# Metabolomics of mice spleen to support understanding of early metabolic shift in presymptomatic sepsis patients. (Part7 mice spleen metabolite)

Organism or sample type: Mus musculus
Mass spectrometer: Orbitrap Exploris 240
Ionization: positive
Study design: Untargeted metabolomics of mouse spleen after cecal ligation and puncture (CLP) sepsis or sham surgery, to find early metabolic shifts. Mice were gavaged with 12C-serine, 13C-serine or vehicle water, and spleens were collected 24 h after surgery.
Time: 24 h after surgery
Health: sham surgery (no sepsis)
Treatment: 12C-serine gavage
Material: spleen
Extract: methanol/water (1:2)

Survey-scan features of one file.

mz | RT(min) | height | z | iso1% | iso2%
251.166 | 4.37 | 2.3e5 | - | - | -
152.107 | 4.38 | 4.6e5 | 1 | 10 | -
288.167 | 4.38 | 4.4e5 | - | - | -
629.798 | 4.38 | 3.2e5 | - | - | -
226.082 | 4.38 | 2.3e5 | - | - | -
262.129 | 4.38 | 2.2e5 | - | - | -
786.996 | 4.38 | 2.1e5 | - | - | -
629.597 | 4.38 | 2.0e5 | - | - | -
525.164 | 4.38 | 1.6e5 | - | - | -
264.101 | 4.39 | 1.8e6 | 1 | 8 | 5
250.080 | 4.39 | 9.0e5 | 1 | 11 | -
274.187 | 4.39 | 5.2e5 | - | - | -
246.145 | 4.39 | 5.0e5 | 1 | 12 | -
619.146 | 4.39 | 4.2e5 | 2 | 47 | -
517.110 | 4.39 | 3.7e5 | - | - | -
495.518 | 4.39 | 3.7e5 | - | - | -
403.230 | 4.39 | 3.5e5 | - | - | -
317.218 | 4.39 | 3.1e5 | - | - | -
618.896 | 4.39 | 2.9e5 | 2 | 115 | -
445.720 | 4.39 | 2.6e5 | - | - | -
329.722 | 4.39 | 2.5e5 | - | - | -
495.318 | 4.39 | 2.5e5 | - | - | -
247.075 | 4.39 | 2.2e5 | - | - | -
266.054 | 4.39 | 1.8e5 | - | - | -
113.048 | 4.39 | 1.8e5 | - | - | -
86.096 | 4.40 | 1.1e6 | - | - | -
347.229 | 4.40 | 6.0e5 | - | - | -
269.113 | 4.40 | 5.4e5 | - | - | -
282.006 | 4.40 | 3.5e5 | - | - | -
495.719 | 4.40 | 2.8e5 | - | - | -
222.656 | 4.40 | 2.2e5 | - | - | -
201.123 | 4.40 | 1.9e5 | - | - | -
292.651 | 4.41 | 1.6e6 | 2 | 25 | -
136.076 | 4.41 | 1.5e6 | - | - | -
217.118 | 4.41 | 1.3e6 | - | - | -
507.991 | 4.41 | 5.9e5 | 3 | 95 | -
123.044 | 4.41 | 4.7e5 | - | - | -
147.044 | 4.41 | 4.0e5 | - | - | -
302.219 | 4.41 | 3.4e5 | - | - | -
252.151 | 4.41 | 3.2e5 | - | - | -
119.049 | 4.41 | 2.2e5 | - | - | -
604.179 | 4.41 | 1.9e5 | - | - | -
204.063 | 4.41 | 1.7e5 | - | - | -
383.204 | 4.42 | 9.7e5 | - | - | -
272.124 | 4.42 | 7.2e5 | - | - | -
271.140 | 4.42 | 4.9e5 | - | - | -
315.194 | 4.43 | 1.8e6 | 3 | 50 | -
187.108 | 4.43 | 1.3e6 | - | - | -
590.369 | 4.43 | 7.4e5 | 2 | 55 | -
393.916 | 4.43 | 6.5e5 | 3 | 64 | -
587.123 | 4.43 | 6.3e5 | - | - | -
586.872 | 4.43 | 4.7e5 | 2 | 117 | -
134.081 | 4.43 | 4.7e5 | - | - | -
602.843 | 4.43 | 3.8e5 | 2 | 64 | -
472.288 | 4.43 | 3.7e5 | - | - | -
469.900 | 4.43 | 3.6e5 | - | - | -
361.245 | 4.43 | 3.4e5 | - | - | -
227.102 | 4.43 | 3.1e5 | - | - | -
402.231 | 4.43 | 2.4e5 | - | - | -
144.066 | 4.43 | 2.4e5 | - | - | -
279.677 | 4.43 | 2.3e5 | - | - | -
470.101 | 4.43 | 2.2e5 | - | - | -
524.994 | 4.43 | 2.1e5 | 3 | 57 | -
388.230 | 4.43 | 1.9e5 | - | - | -
310.522 | 4.44 | 1.2e6 | 3 | 37 | -
104.053 | 4.44 | 9.6e5 | - | - | -
258.181 | 4.44 | 7.4e5 | 1 | 13 | -
233.113 | 4.44 | 6.4e5 | - | - | -
491.905 | 4.44 | 6.0e5 | 3 | 82 | -
158.154 | 4.44 | 5.7e5 | - | - | -
465.280 | 4.44 | 4.0e5 | - | - | -
491.570 | 4.44 | 2.2e5 | - | - | -
629.790 | 4.44 | 2.0e5 | - | - | -
629.995 | 4.44 | 1.9e5 | - | - | -
665.913 | 4.44 | 1.7e5 | - | - | -
328.169 | 4.46 | 1.0e6 | 2 | 38 | -
345.225 | 4.46 | 7.9e5 | - | - | -
219.098 | 4.46 | 6.9e5 | - | - | -
331.209 | 4.46 | 6.0e5 | - | - | -
276.119 | 4.46 | 3.4e5 | - | - | -
430.241 | 4.46 | 3.0e5 | - | - | -
614.252 | 4.47 | 3.0e5 | - | - | -
389.240 | 4.47 | 2.8e5 | - | - | -
614.109 | 4.47 | 2.4e5 | - | - | -
614.395 | 4.47 | 2.3e5 | - | - | -
716.292 | 4.47 | 2.0e5 | 3 | 68 | -
258.108 | 4.47 | 1.8e5 | - | - | -
614.538 | 4.47 | 1.6e5 | - | - | -
404.250 | 4.48 | 9.7e5 | - | - | -
204.087 | 4.48 | 5.9e5 | - | - | -
236.113 | 4.48 | 4.1e5 | - | - | -
186.076 | 4.48 | 2.5e5 | - | - | -
637.163 | 4.48 | 1.7e5 | - | - | -
466.277 | 4.49 | 1.1e6 | 1 | 27 | -
213.123 | 4.49 | 9.3e5 | - | - | -
260.197 | 4.49 | 4.8e5 | - | - | -
337.713 | 4.49 | 4.1e5 | - | - | -
562.854 | 4.49 | 2.6e5 | - | - | -
356.193 | 4.49 | 2.6e5 | - | - | -
186.124 | 4.49 | 2.4e5 | - | - | -
675.424 | 4.49 | 2.2e5 | - | - | -
675.223 | 4.49 | 1.8e5 | - | - | -
307.083 | 4.50 | 1.1e6 | 2 | 26 | -
274.187 | 4.50 | 7.4e5 | - | - | -
613.160 | 4.50 | 5.0e5 | - | - | -
430.259 | 4.50 | 2.1e5 | - | - | -
282.120 | 4.51 | 1.1e6 | - | - | -
279.101 | 4.51 | 9.9e5 | - | - | -
249.108 | 4.51 | 7.3e5 | - | - | -
448.252 | 4.51 | 2.8e5 | - | - | -
213.134 | 4.51 | 2.7e5 | - | - | -
289.150 | 4.51 | 2.5e5 | - | - | -
444.921 | 4.51 | 2.5e5 | 3 | 72 | -
458.236 | 4.52 | 1.1e6 | 1 | 20 | -
478.604 | 4.52 | 9.5e5 | 3 | 80 | -
355.544 | 4.52 | 6.5e5 | 3 | 56 | -
649.000 | 4.52 | 4.0e5 | - | - | -
649.335 | 4.52 | 2.3e5 | - | - | -
375.224 | 4.52 | 2.0e5 | - | - | -
707.910 | 4.52 | 1.9e5 | - | - | -
649.168 | 4.53 | 3.6e5 | - | - | -
649.084 | 4.53 | 3.4e5 | - | - | -
659.840 | 4.53 | 2.8e5 | - | - | -
708.000 | 4.53 | 2.7e5 | - | - | -
599.233 | 4.53 | 2.6e5 | - | - | -
648.917 | 4.53 | 2.4e5 | 3 | 113 | -
708.182 | 4.53 | 2.1e5 | - | - | -
599.155 | 4.53 | 2.1e5 | - | - | -
599.309 | 4.53 | 2.0e5 | - | - | -
708.090 | 4.53 | 2.0e5 | - | - | -
719.733 | 4.53 | 2.0e5 | - | - | -
659.589 | 4.53 | 2.0e5 | 3 | 131 | -
609.161 | 4.53 | 1.8e5 | - | - | -
247.129 | 4.55 | 1.2e6 | 1 | 11 | -
431.262 | 4.55 | 9.2e5 | - | - | -
288.155 | 4.55 | 6.8e5 | 1 | 11 | -
208.653 | 4.55 | 4.9e5 | - | - | -
290.171 | 4.55 | 4.9e5 | - | - | -
659.756 | 4.55 | 2.7e5 | - | - | -
659.673 | 4.55 | 2.2e5 | - | - | -
609.006 | 4.55 | 2.1e5 | - | - | -
599.078 | 4.55 | 2.0e5 | - | - | -
319.161 | 4.55 | 2.0e5 | - | - | -
599.387 | 4.55 | 1.8e5 | - | - | -
707.817 | 4.55 | 1.8e5 | - | - | -
719.643 | 4.55 | 1.7e5 | - | - | -
305.186 | 4.55 | 1.6e5 | - | - | -
244.129 | 4.56 | 4.2e5 | - | - | -
245.113 | 4.56 | 3.3e5 | - | - | -
609.083 | 4.56 | 2.1e5 | - | - | -
416.298 | 4.56 | 1.6e5 | - | - | -
468.600 | 4.57 | 7.1e5 | 3 | 75 | -
290.135 | 4.57 | 7.1e5 | - | - | -
272.124 | 4.57 | 3.7e5 | - | - | -
675.217 | 4.57 | 2.3e5 | - | - | -
675.416 | 4.57 | 2.2e5 | - | - | -
627.819 | 4.57 | 1.7e5 | - | - | -
310.140 | 4.58 | 1.2e6 | - | - | -
197.090 | 4.58 | 1.1e6 | - | - | -
346.172 | 4.58 | 9.3e5 | - | - | -
229.118 | 4.58 | 8.6e5 | - | - | -
297.108 | 4.58 | 8.0e5 | - | - | -
407.686 | 4.58 | 5.9e5 | - | - | -
619.876 | 4.58 | 4.9e5 | 2 | 45 | -
619.625 | 4.58 | 2.8e5 | 2 | 119 | -
277.182 | 4.58 | 2.2e5 | - | - | -
284.122 | 4.58 | 1.8e5 | - | - | -
245.077 | 4.59 | 1.8e6 | - | - | -
408.190 | 4.59 | 1.7e6 | 2 | 37 | -
283.129 | 4.59 | 1.1e6 | - | - | -
143.082 | 4.59 | 5.7e5 | - | - | -
388.255 | 4.59 | 4.7e5 | - | - | -
249.108 | 4.59 | 4.6e5 | - | - | -
115.087 | 4.59 | 3.0e5 | - | - | -
666.187 | 4.59 | 2.5e5 | 2 | 81 | -
338.075 | 4.59 | 2.4e5 | - | - | -
461.272 | 4.59 | 2.1e5 | - | - | -
648.381 | 4.59 | 1.9e5 | - | - | -
657.901 | 4.59 | 1.7e5 | - | - | -
272.462 | 4.59 | 1.6e5 | - | - | -
86.096 | 4.60 | 7.7e5 | - | - | -
540.986 | 4.60 | 3.5e5 | 3 | 83 | -
648.632 | 4.60 | 2.5e5 | - | - | -
277.103 | 4.61 | 8.4e5 | - | - | -
90.055 | 4.61 | 7.3e5 | - | - | -
150.058 | 4.61 | 4.2e5 | - | - | -
219.097 | 4.61 | 4.1e5 | - | - | -
222.656 | 4.61 | 4.0e5 | - | - | -
130.050 | 4.61 | 3.0e5 | - | - | -
292.151 | 4.61 | 2.5e5 | - | - | -
120.065 | 4.61 | 1.6e5 | - | - | -
215.103 | 4.62 | 1.4e6 | - | - | -
267.145 | 4.62 | 2.9e5 | - | - | -
258.174 | 4.62 | 2.1e5 | - | - | -
214.119 | 4.63 | 1.4e6 | - | - | -
286.187 | 4.63 | 3.9e5 | - | - | -
332.076 | 4.63 | 3.1e5 | - | - | -
278.117 | 4.65 | 1.3e6 | - | - | -
296.172 | 4.65 | 6.0e5 | - | - | -
629.996 | 4.65 | 4.4e5 | - | - | -
630.196 | 4.65 | 4.1e5 | - | - | -
309.172 | 4.65 | 3.7e5 | - | - | -
373.256 | 4.65 | 3.3e5 | - | - | -
261.090 | 4.65 | 2.4e5 | - | - | -
629.795 | 4.65 | 2.3e5 | - | - | -
787.243 | 4.65 | 2.3e5 | 2 | 79 | -
630.397 | 4.65 | 2.1e5 | - | - | -
564.665 | 4.65 | 1.9e5 | 3 | 114 | -
244.171 | 4.65 | 1.7e5 | - | - | -
525.331 | 4.65 | 1.6e5 | - | - | -
235.129 | 4.66 | 9.6e5 | - | - | -
375.235 | 4.66 | 2.1e5 | - | - | -
759.929 | 4.66 | 1.7e5 | - | - | -
525.164 | 4.66 | 1.7e5 | 3 | 55 | -
506.955 | 4.67 | 8.1e5 | 3 | 73 | -
204.087 | 4.67 | 3.4e5 | - | - | -
624.394 | 4.67 | 2.6e5 | - | - | -
598.393 | 4.67 | 2.2e5 | - | - | -
697.789 | 4.67 | 2.0e5 | 3 | 112 | -
837.546 | 4.67 | 1.6e5 | - | - | -
303.166 | 4.68 | 4.0e5 | - | - | -
697.956 | 4.68 | 3.0e5 | - | - | -
203.613 | 4.68 | 2.4e5 | - | - | -
239.147 | 4.68 | 1.7e5 | - | - | -
598.679 | 4.68 | 1.6e5 | - | - | -
598.248 | 4.68 | 1.6e5 | - | - | -
299.658 | 4.69 | 1.2e6 | 2 | 31 | -
767.908 | 4.69 | 6.9e5 | 2 | 72 | -
265.085 | 4.69 | 5.4e5 | - | - | -
592.972 | 4.69 | 4.7e5 | - | - | -
406.220 | 4.69 | 4.1e5 | - | - | -
740.964 | 4.69 | 3.8e5 | 2 | 60 | -
604.377 | 4.69 | 3.5e5 | - | - | -
222.656 | 4.69 | 3.2e5 | - | - | -
593.173 | 4.69 | 3.1e5 | - | - | -
755.220 | 4.69 | 2.7e5 | - | - | -
593.374 | 4.69 | 2.6e5 | - | - | -
604.578 | 4.69 | 2.3e5 | - | - | -
592.773 | 4.69 | 1.9e5 | - | - | -
335.177 | 4.70 | 6.4e5 | - | - | -
265.687 | 4.70 | 6.1e5 | - | - | -
530.366 | 4.70 | 3.6e5 | - | - | -
344.062 | 4.70 | 3.1e5 | - | - | -
124.052 | 4.70 | 3.0e5 | - | - | -
90.055 | 4.70 | 2.7e5 | - | - | -
740.713 | 4.70 | 2.5e5 | 2 | 98 | -
416.262 | 4.70 | 2.1e5 | - | - | -
203.103 | 4.70 | 1.7e5 | - | - | -
185.165 | 4.70 | 1.6e5 | - | - | -
795.447 | 4.71 | 9.0e5 | 2 | 86 | -
245.113 | 4.71 | 5.2e5 | - | - | -
568.976 | 4.71 | 4.7e5 | - | - | -
642.241 | 4.71 | 4.3e5 | - | - | -
548.607 | 4.71 | 3.3e5 | 3 | 63 | -
263.124 | 4.71 | 2.9e5 | - | - | -
706.065 | 4.71 | 2.8e5 | 2 | 121 | -
607.180 | 4.71 | 2.1e5 | - | - | -
396.222 | 4.71 | 2.0e5 | - | - | -
642.151 | 4.72 | 5.9e5 | - | - | -
695.624 | 4.72 | 5.5e5 | - | - | -
706.365 | 4.72 | 5.2e5 | - | - | -
706.164 | 4.72 | 5.2e5 | 2 | 58 | -
642.333 | 4.72 | 5.1e5 | - | - | -
719.071 | 4.72 | 4.8e5 | - | - | -
695.824 | 4.72 | 4.8e5 | - | - | -
696.025 | 4.72 | 4.8e5 | - | - | -
579.854 | 4.72 | 4.3e5 | 3 | 63 | -
715.135 | 4.72 | 3.9e5 | - | - | -
643.923 | 4.72 | 3.7e5 | - | - | -
784.627 | 4.72 | 3.6e5 | - | - | -
784.739 | 4.72 | 3.6e5 | - | - | -
642.424 | 4.72 | 3.6e5 | - | - | -
642.060 | 4.72 | 3.2e5 | - | - | -
715.246 | 4.72 | 3.2e5 | - | - | -
695.423 | 4.72 | 3.1e5 | - | - | -
706.466 | 4.72 | 3.1e5 | - | - | -
715.025 | 4.72 | 2.9e5 | - | - | -
784.515 | 4.72 | 2.8e5 | 3 | 74 | -
719.171 | 4.72 | 2.8e5 | - | - | -
579.687 | 4.72 | 2.7e5 | 2 | 101 | -
869.278 | 4.72 | 2.7e5 | 2 | 55 | -
588.722 | 4.72 | 2.5e5 | - | - | -
653.700 | 4.72 | 2.5e5 | - | - | -
251.106 | 4.73 | 1.2e6 | - | - | -
726.223 | 4.73 | 7.4e5 | - | - | -
706.265 | 4.73 | 7.3e5 | - | - | -
645.644 | 4.73 | 7.1e5 | - | - | -
86.096 | 4.73 | 7.1e5 | - | - | -
645.532 | 4.73 | 6.7e5 | 3 | 72 | -
726.098 | 4.73 | 6.4e5 | - | - | -
726.348 | 4.73 | 5.9e5 | - | - | -
652.583 | 4.73 | 4.7e5 | - | - | -
815.727 | 4.73 | 4.2e5 | - | - | -
815.476 | 4.73 | 4.1e5 | 2 | 58 | -
645.420 | 4.73 | 3.7e5 | 3 | 157 | -
653.883 | 4.73 | 3.6e5 | - | - | -
725.972 | 4.73 | 3.2e5 | 2 | 110 | -
652.983 | 4.73 | 2.9e5 | - | - | -
869.528 | 4.73 | 2.9e5 | - | - | -
829.824 | 4.73 | 2.9e5 | - | - | -
653.975 | 4.73 | 2.9e5 | - | - | -
311.623 | 4.73 | 2.9e5 | - | - | -
645.978 | 4.73 | 2.8e5 | - | - | -
643.722 | 4.73 | 2.8e5 | - | - | -
643.622 | 4.73 | 2.7e5 | - | - | -
718.972 | 4.73 | 2.5e5 | 2 | 56 | -
726.597 | 4.73 | 2.4e5 | - | - | -
641.970 | 4.73 | 2.3e5 | - | - | -
581.281 | 4.73 | 2.3e5 | - | - | -
643.822 | 4.73 | 2.2e5 | - | - | -
829.681 | 4.73 | 2.1e5 | - | - | -
719.372 | 4.73 | 2.0e5 | - | - | -
654.158 | 4.73 | 1.9e5 | - | - | -
715.357 | 4.73 | 1.8e5 | - | - | -
644.024 | 4.73 | 1.8e5 | - | - | -
654.066 | 4.73 | 1.7e5 | - | - | -
585.294 | 4.73 | 1.6e5 | - | - | -
580.237 | 4.73 | 1.6e5 | - | - | -
343.209 | 4.75 | 4.2e5 | - | - | -
676.439 | 4.75 | 2.7e5 | - | - | -
653.792 | 4.75 | 2.6e5 | - | - | -
719.271 | 4.75 | 2.4e5 | - | - | -
581.180 | 4.75 | 2.1e5 | - | - | -
659.983 | 4.75 | 1.9e5 | - | - | -
630.690 | 4.75 | 1.9e5 | - | - | -
669.528 | 4.75 | 1.7e5 | - | - | -
233.113 | 4.76 | 1.6e6 | 1 | 10 | -
303.145 | 4.76 | 9.2e5 | 1 | 19 | -
424.217 | 4.76 | 6.0e5 | - | - | -
516.946 | 4.76 | 5.1e5 | - | - | -
669.437 | 4.76 | 2.3e5 | - | - | -
656.528 | 4.76 | 1.7e5 | - | - | -
693.658 | 4.76 | 1.6e5 | - | - | -
693.456 | 4.76 | 1.6e5 | - | - | -
219.712 | 4.77 | 3.8e5 | - | - | -
253.068 | 4.77 | 2.9e5 | - | - | -
487.250 | 4.77 | 2.3e5 | - | - | -
208.653 | 4.77 | 1.6e5 | - | - | -
286.187 | 4.78 | 5.4e5 | - | - | -
238.124 | 4.79 | 8.4e5 | 2 | 22 | -
398.204 | 4.79 | 5.6e5 | - | - | -
475.241 | 4.79 | 3.3e5 | - | - | -
473.272 | 4.79 | 2.5e5 | - | - | -
488.265 | 4.80 | 1.5e6 | 2 | 47 | -
544.315 | 4.80 | 1.4e6 | 2 | 55 | -
288.203 | 4.80 | 9.6e5 | 1 | 13 | -
290.135 | 4.80 | 7.7e5 | 1 | 11 | -
363.212 | 4.80 | 4.2e5 | - | - | -
319.866 | 4.80 | 3.9e5 | 3 | 80 | -
339.059 | 4.80 | 2.2e5 | - | - | -
458.274 | 4.80 | 1.8e5 | - | - | -
678.777 | 4.80 | 1.8e5 | - | - | -
305.851 | 4.80 | 1.7e5 | - | - | -
242.114 | 4.81 | 1.3e6 | - | - | -
384.188 | 4.81 | 4.3e5 | 1 | 14 | -
236.128 | 4.81 | 3.0e5 | - | - | -
264.095 | 4.81 | 2.9e5 | - | - | -
485.327 | 4.81 | 2.5e5 | 2 | 44 | -
344.721 | 4.81 | 2.4e5 | - | - | -
407.207 | 4.81 | 1.8e5 | - | - | -
229.155 | 4.81 | 1.7e5 | - | - | -
655.585 | 4.81 | 1.7e5 | - | - | -
359.723 | 4.81 | 1.6e5 | - | - | -
592.655 | 4.82 | 1.0e6 | 3 | 94 | -
417.222 | 4.82 | 7.4e5 | 2 | 39 | -
315.194 | 4.82 | 4.2e5 | 3 | 53 | -
258.145 | 4.82 | 3.7e5 | - | - | -
261.090 | 4.82 | 3.0e5 | - | - | -
279.101 | 4.82 | 2.8e5 | - | - | -
662.662 | 4.82 | 2.7e5 | 2 | 42 | -
281.640 | 4.82 | 2.5e5 | - | - | -
530.330 | 4.82 | 2.1e5 | - | - | -
530.531 | 4.82 | 1.6e5 | - | - | -
472.289 | 4.82 | 1.6e5 | - | - | -
400.230 | 4.83 | 2.2e5 | - | - | -
104.071 | 4.83 | 1.9e5 | - | - | -
662.409 | 4.83 | 1.9e5 | 2 | 130 | -
205.118 | 4.85 | 1.3e6 | 1 | 10 | -
301.205 | 4.85 | 7.4e5 | 2 | 28 | -
318.177 | 4.85 | 5.6e5 | - | - | -
311.124 | 4.85 | 4.4e5 | - | - | -
416.262 | 4.85 | 3.5e5 | 1 | 17 | -
315.646 | 4.85 | 3.3e5 | - | - | -
222.656 | 4.86 | 8.6e5 | 2 | 18 | -
237.163 | 4.86 | 1.8e5 | - | - | -
306.166 | 4.87 | 8.8e5 | - | - | -
252.159 | 4.87 | 7.7e5 | 1 | 15 | -
445.733 | 4.87 | 6.3e5 | 2 | 42 | -
477.249 | 4.87 | 5.2e5 | - | - | -
345.213 | 4.87 | 3.7e5 | - | - | -
317.159 | 4.87 | 3.5e5 | - | - | -
517.160 | 4.87 | 2.5e5 | - | - | -
335.188 | 4.88 | 4.5e5 | - | - | -
424.207 | 4.88 | 3.9e5 | 2 | 42 | -
375.235 | 4.88 | 3.3e5 | - | - | -
732.379 | 4.88 | 1.9e5 | 1 | 40 | -
604.896 | 4.88 | 1.8e5 | 2 | 60 | -
431.261 | 4.89 | 3.8e5 | - | - | -
603.262 | 4.89 | 3.3e5 | - | - | -
331.198 | 4.89 | 2.1e5 | - | - | -
